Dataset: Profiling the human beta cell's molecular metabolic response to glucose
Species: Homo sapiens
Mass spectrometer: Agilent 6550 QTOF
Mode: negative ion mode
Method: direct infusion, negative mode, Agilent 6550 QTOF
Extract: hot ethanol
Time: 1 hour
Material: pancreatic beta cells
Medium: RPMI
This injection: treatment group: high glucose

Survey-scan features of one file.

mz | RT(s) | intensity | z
415.070 | 33 | 1.7e4 | -
762.510 | 33 | 1.7e4 | -
849.658 | 33 | 1.7e4 | -
480.308 | 33 | 1.5e4 | -
329.190 | 33 | 1.5e4 | -
882.553 | 33 | 1.5e4 | -
180.066 | 33 | 1.5e4 | -
911.563 | 33 | 1.5e4 | -
210.016 | 33 | 1.4e4 | -
102.056 | 33 | 1.4e4 | -
903.533 | 33 | 1.4e4 | -
303.232 | 33 | 1.3e4 | -
785.473 | 34 | 2.7e5 | 1
390.239 | 34 | 1.1e5 | 1
405.043 | 34 | 9.8e4 | -
555.130 | 34 | 5.8e4 | 1
844.562 | 34 | 4.3e4 | 1
191.020 | 34 | 3.0e4 | -
639.107 | 34 | 2.7e4 | -
153.868 | 34 | 2.1e4 | -
681.095 | 34 | 2.0e4 | -
95.952 | 34 | 1.8e4 | -
723.083 | 34 | 1.8e4 | -
85.029 | 34 | 1.5e4 | -
847.644 | 34 | 1.5e4 | -
707.111 | 34 | 1.4e4 | -
434.265 | 34 | 1.3e4 | -
815.210 | 34 | 1.3e4 | -
930.554 | 34 | 1.2e4 | -
237.148 | 35 | 9.6e5 | -
396.226 | 35 | 3.2e5 | 1
435.957 | 35 | 1.7e5 | -
749.526 | 35 | 1.6e5 | -
794.546 | 35 | 9.9e4 | 1
438.214 | 35 | 8.7e4 | 1
93.046 | 35 | 6.6e4 | -
447.031 | 35 | 6.1e4 | -
197.808 | 35 | 5.9e4 | -
489.019 | 35 | 3.5e4 | -
427.025 | 35 | 3.3e4 | -
